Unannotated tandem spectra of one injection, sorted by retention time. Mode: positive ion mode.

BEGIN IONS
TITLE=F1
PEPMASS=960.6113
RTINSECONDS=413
462.2964 26
464.3224 23
480.3065 100
481.3074 39
482.3631 69
522.3486 42
523.3586 25
528.2560 16
544.3376 21
545.3356 35
END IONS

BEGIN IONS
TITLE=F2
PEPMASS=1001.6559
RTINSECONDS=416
104.1043 18
144.1387 10
482.3647 10
483.2373 10
522.3540 100
522.4839 10
523.3613 14
524.3657 9
544.3385 20
726.5267 12
END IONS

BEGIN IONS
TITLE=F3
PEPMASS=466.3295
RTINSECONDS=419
66.0449 51
98.9857 43
99.0470 56
117.0730 48
184.0739 49
187.1134 44
296.2926 87
327.2881 100
330.1299 44
385.1553 41
END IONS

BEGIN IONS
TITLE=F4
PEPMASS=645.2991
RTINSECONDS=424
213.0990 12
264.1628 13
286.9898 40
304.0921 13
311.1872 13
350.1964 12
465.2298 100
466.2406 30
530.3433 18
645.2994 16
END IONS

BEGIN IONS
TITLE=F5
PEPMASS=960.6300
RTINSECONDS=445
104.1079 18
275.2781 9
482.3235 10
483.3234 15
524.3705 100
525.3721 36
526.2797 13
546.3511 16
546.4191 10
547.3525 14
END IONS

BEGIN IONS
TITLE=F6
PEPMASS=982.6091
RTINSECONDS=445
104.1076 25
105.1114 10
487.2758 26
494.3857 11
546.3492 100
547.3573 26
548.3553 12
549.3551 10
920.4742 11
979.4874 10
END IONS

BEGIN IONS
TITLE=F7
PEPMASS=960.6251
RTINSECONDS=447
104.1066 38
117.0888 15
175.1294 19
190.9418 16
465.2242 15
487.2995 15
521.3334 18
524.3704 100
546.3463 19
688.4273 16
END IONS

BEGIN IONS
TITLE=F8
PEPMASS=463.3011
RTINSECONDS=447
137.0629 10
157.0769 10
157.1019 9
168.0807 9
171.0523 10
223.0821 11
377.1906 10
402.7661 10
461.2604 10
463.3029 100
END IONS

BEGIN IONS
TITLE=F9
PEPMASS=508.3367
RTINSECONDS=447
128.0671 25
136.0539 29
177.1635 25
188.9556 25
211.1012 25
247.1290 33
367.3195 67
368.3267 84
462.2707 28
508.3324 100
END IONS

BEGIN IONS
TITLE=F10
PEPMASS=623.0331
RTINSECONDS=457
319.2240 19
321.2395 10
323.2512 10
325.2392 16
481.3884 10
540.0225 11
619.4374 15
620.3520 11
620.4374 14
623.0292 100
END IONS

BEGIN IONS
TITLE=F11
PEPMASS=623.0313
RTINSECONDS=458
184.0693 16
186.0732 27
323.2540 15
325.2362 25
397.1651 12
481.3612 16
539.9990 15
620.3421 14
621.4559 17
623.0309 100
END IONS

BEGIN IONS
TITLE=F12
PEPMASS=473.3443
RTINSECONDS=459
184.0697 14
199.1285 16
212.1280 15
264.2598 13
300.1271 15
302.1714 12
356.1775 13
427.2971 15
436.3102 13
473.3421 100
END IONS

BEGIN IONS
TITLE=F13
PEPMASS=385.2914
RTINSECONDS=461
181.1200 9
192.0700 9
205.1909 8
217.1651 8
218.1546 11
254.1344 9
319.1948 9
327.0806 12
382.7982 9
385.2893 100
END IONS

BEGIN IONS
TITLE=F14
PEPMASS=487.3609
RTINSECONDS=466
127.0751 8
166.0898 7
177.0027 8
184.0730 7
184.0993 8
190.0507 9
197.0779 7
212.2326 9
257.0968 7
487.3582 100
END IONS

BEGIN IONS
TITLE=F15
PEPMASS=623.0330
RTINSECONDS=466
184.0735 28
297.2369 27
348.2838 16
353.9615 21
455.9908 21
477.9901 27
483.3747 44
540.0042 100
558.0063 31
623.0360 79
END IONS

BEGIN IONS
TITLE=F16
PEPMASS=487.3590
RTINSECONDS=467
139.0741 8
175.1192 9
189.1609 8
202.1271 9
214.1072 8
221.0799 8
252.1545 8
277.0723 8
338.3719 8
487.3580 100
END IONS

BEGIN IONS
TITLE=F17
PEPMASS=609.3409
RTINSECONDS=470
105.0545 10
109.1030 9
184.0729 18
219.1364 9
230.1564 13
291.2228 12
337.2320 9
341.3126 10
469.3831 14
609.3416 100
END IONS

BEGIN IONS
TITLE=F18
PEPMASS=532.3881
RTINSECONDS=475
58.0477 27
90.0687 32
108.0855 49
117.0915 37
138.0726 27
175.1324 35
293.2097 28
343.2122 28
499.3537 24
532.3890 100
END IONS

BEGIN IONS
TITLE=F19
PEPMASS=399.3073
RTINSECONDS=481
94.0779 8
125.0017 9
136.0827 9
156.1741 7
171.1149 7
205.1994 7
231.1738 7
232.9999 7
397.2348 11
399.3084 100
END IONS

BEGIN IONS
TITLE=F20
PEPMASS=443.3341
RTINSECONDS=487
97.0274 14
104.1091 14
128.1055 12
167.0515 12
184.0677 12
202.1044 13
359.2451 13
424.3147 12
424.4211 13
443.3320 100
END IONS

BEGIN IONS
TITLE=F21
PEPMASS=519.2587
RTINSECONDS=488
124.9981 14
177.0843 13
251.0445 40
251.0728 14
307.1028 21
328.1926 12
362.2051 12
363.1743 20
364.1588 14
519.2575 100
END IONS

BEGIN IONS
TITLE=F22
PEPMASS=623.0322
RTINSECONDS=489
229.9151 33
414.9774 43
420.2502 31
477.9870 93
484.4081 39
519.2708 32
540.0079 100
558.0127 48
602.0163 34
623.0303 98
END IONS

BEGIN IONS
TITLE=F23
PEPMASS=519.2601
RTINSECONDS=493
120.0860 6
185.0767 5
251.0465 11
307.1120 34
363.1681 12
364.1710 12
400.2534 5
498.2881 5
501.2656 5
519.2601 100
END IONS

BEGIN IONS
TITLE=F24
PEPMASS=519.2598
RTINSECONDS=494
184.0746 7
193.1955 6
251.0454 13
252.0628 6
307.1082 22
309.1049 6
363.1785 7
364.1738 7
438.2261 6
519.2603 100
END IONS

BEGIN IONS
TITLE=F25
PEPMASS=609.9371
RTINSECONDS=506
115.0713 70
117.0928 100
157.1021 83
186.1215 99
233.1786 51
291.2133 66
315.6887 80
389.2491 95
561.3580 53
606.3746 75
END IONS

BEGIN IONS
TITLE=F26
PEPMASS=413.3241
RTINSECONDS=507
82.9430 14
86.0972 14
111.1156 15
134.9629 14
153.0698 14
154.0724 14
175.0143 14
202.1049 14
328.0864 16
413.3236 100
END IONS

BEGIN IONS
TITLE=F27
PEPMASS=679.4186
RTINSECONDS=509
164.1177 4
184.0723 4
267.1224 8
324.1902 4
349.2059 6
353.2668 8
378.2352 4
598.3899 4
677.4028 4
679.4170 100
END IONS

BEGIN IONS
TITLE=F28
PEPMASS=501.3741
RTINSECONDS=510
124.1120 11
125.0617 14
165.0817 12
184.0728 19
196.0659 12
213.0729 12
221.0444 12
251.1580 13
285.2919 12
501.3754 100
END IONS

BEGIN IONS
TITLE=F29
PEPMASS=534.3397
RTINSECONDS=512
184.0719 10
251.0508 10
366.1600 11
422.2142 27
423.2188 10
451.2085 6
478.2775 7
479.2745 9
497.2765 6
534.3407 100
END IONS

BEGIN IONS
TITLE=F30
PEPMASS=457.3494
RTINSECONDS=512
92.0623 7
144.0811 7
152.0627 7
184.1286 7
237.0284 7
265.2170 7
392.3308 6
438.3367 11
455.3403 6
457.3490 100
END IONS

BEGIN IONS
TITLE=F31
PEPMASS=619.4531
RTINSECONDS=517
108.0854 34
117.0933 45
157.1196 58
273.7076 36
341.3021 41
367.2596 49
477.3559 100
478.3711 68
490.2935 39
617.3727 36
END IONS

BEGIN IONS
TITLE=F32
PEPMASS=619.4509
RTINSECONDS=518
108.0858 100
117.0941 97
144.0663 44
175.1320 73
195.1458 43
233.1729 79
262.1939 69
291.2102 48
477.3533 80
478.3545 58
END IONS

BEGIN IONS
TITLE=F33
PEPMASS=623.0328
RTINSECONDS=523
204.9659 24
237.1662 23
347.9680 24
415.9775 36
477.9924 38
539.3169 32
540.0044 92
540.0652 30
541.0173 28
623.0349 100
END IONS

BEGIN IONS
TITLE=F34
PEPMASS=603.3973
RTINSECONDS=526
361.2112 20
381.2806 22
389.2003 25
409.2709 34
410.2769 19
519.3358 19
521.4031 24
543.3800 33
601.4112 21
603.3987 100
END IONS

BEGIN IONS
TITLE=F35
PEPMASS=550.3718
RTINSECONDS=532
276.1568 29
277.1583 18
332.2155 18
336.1751 29
337.1763 20
355.0695 25
378.2267 29
392.2645 19
434.2895 31
550.3723 100
END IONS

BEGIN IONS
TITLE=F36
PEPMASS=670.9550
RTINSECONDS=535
117.0927 32
139.1256 21
186.1227 100
273.1847 32
314.2207 21
361.2114 35
431.1747 22
435.2849 30
447.2971 30
505.3388 30
END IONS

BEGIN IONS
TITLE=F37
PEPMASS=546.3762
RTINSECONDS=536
207.0654 15
217.1251 8
221.0442 10
225.0769 14
322.1307 9
377.1932 8
434.2520 43
437.2065 14
489.3108 10
546.3738 100
END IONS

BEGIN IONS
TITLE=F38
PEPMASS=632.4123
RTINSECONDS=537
251.0912 10
262.1461 7
308.1447 9
460.2651 18
520.2849 19
521.2858 8
572.3898 28
573.3909 10
630.4003 12
632.4125 100
END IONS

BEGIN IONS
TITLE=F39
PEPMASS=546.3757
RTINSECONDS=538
207.0647 18
322.1258 26
378.2241 10
434.2480 27
435.1992 9
435.2564 12
437.2122 10
489.3195 15
544.3748 14
546.3749 100
END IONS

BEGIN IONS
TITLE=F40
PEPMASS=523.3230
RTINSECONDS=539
174.0501 16
192.1400 25
218.1135 16
220.1026 15
222.1156 24
264.1208 18
279.1460 21
387.1431 15
521.3119 24
523.3250 100
END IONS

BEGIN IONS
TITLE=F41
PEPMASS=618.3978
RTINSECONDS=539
184.0729 100
305.1865 40
365.1926 39
391.2741 62
446.2523 39
505.2842 51
540.0038 61
558.3644 44
568.4302 40
615.5723 47
END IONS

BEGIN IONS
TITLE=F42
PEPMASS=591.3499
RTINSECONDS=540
179.1031 24
263.1254 35
281.1407 25
282.1396 27
304.1528 23
310.3074 43
327.3289 33
361.2070 25
531.3248 29
591.3492 100
END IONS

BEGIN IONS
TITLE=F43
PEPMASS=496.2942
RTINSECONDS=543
131.0903 8
156.1392 7
159.0792 10
171.0186 7
237.1113 11
313.1484 8
349.2075 7
362.2542 7
449.2556 10
496.2920 100
END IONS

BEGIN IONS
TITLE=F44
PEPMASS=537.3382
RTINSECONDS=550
167.0701 26
211.0580 43
213.0737 29
219.1063 22
254.1355 24
282.2803 35
366.2740 21
425.2157 34
535.3184 32
537.3356 100
END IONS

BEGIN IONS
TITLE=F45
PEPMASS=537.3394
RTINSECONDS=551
139.0739 17
183.0593 17
193.0444 14
209.1171 14
213.0752 39
236.1281 40
237.1129 14
254.1403 24
397.3703 21
537.3379 100
END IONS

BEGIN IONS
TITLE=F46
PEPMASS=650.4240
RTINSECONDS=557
264.2667 27
265.2669 24
282.2797 24
284.1488 30
326.1666 28
344.1752 21
568.4132 39
590.4011 67
647.5120 24
650.4240 100
END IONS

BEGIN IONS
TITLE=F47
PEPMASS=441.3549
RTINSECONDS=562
105.0728 14
151.1132 13
163.1107 12
212.8727 14
280.2611 13
302.0641 12
424.3230 11
438.3886 16
439.4101 13
441.3549 100
END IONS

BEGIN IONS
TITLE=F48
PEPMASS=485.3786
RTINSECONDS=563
96.0782 19
107.0874 20
113.1149 21
172.1357 22
180.1101 20
245.1457 20
268.1159 20
326.2904 20
483.3316 41
485.3802 100
END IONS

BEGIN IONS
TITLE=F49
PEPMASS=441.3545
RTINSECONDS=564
95.0871 19
132.0984 17
236.0596 16
239.0775 16
261.1894 15
263.9499 17
283.2812 18
385.2436 19
385.3073 17
441.3546 100
END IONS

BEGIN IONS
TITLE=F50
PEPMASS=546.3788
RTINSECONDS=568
139.0763 18
183.0652 38
185.0823 25
243.0875 13
434.2492 24
435.2604 13
489.3156 12
543.4219 13
544.3612 17
546.3767 100
END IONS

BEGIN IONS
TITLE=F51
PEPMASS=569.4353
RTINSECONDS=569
89.0623 22
157.1010 46
158.1004 25
219.1738 40
220.1787 27
251.1438 27
307.2070 42
363.2674 100
364.2777 34
569.4326 93
END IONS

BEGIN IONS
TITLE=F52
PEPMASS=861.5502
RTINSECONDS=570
184.0730 51
259.1729 31
415.1734 100
471.2354 69
472.2408 39
527.2990 85
528.3008 39
581.2343 38
582.2421 32
637.2988 32
END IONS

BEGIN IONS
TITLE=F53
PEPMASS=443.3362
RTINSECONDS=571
117.0685 14
122.1072 14
125.0928 15
141.0523 100
142.0583 14
145.0994 16
181.0519 17
183.0647 18
207.0287 14
441.3666 26
END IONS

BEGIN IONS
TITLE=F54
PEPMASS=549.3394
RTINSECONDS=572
139.0755 33
165.0544 41
167.0685 59
183.0653 48
185.0789 74
266.1329 33
377.1919 33
546.3743 75
547.3743 100
549.3372 92
END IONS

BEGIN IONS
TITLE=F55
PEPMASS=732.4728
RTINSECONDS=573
184.0723 15
187.1458 8
260.1657 11
288.1619 8
306.1740 17
336.1823 13
671.4672 15
672.4394 14
673.4573 9
732.4646 100
END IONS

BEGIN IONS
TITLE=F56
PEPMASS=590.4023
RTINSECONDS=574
101.0670 13
177.0875 20
265.1740 14
309.2038 24
310.3092 14
327.2427 12
418.2234 14
478.2791 35
479.2785 17
590.4020 100
END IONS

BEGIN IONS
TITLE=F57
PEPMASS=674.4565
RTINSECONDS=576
276.1036 17
284.1649 20
293.1710 29
297.0960 29
362.1599 18
533.4216 27
671.4543 21
672.4453 41
672.6200 26
674.4568 100
END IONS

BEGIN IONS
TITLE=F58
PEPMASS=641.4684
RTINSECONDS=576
207.1370 12
234.1477 66
235.1512 12
262.1432 40
278.1347 12
280.1533 100
281.1545 26
477.3190 34
478.3192 14
586.4106 20
END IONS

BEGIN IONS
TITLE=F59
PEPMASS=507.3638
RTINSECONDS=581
102.0586 15
110.1013 17
136.0663 14
174.1510 18
195.0996 17
311.2992 14
462.4289 14
505.3434 15
505.4036 20
507.3634 100
END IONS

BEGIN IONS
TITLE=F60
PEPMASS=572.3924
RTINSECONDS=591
248.1257 13
266.1397 18
337.2401 14
345.1741 15
400.2455 18
460.2652 19
512.3767 21
569.4260 12
570.4268 22
572.3892 100
END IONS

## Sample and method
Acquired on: maXis
Sample: run type: blank
Project: CF Strains ASM Media
Tags: Cystic Fibrosis, isolates, pathogen
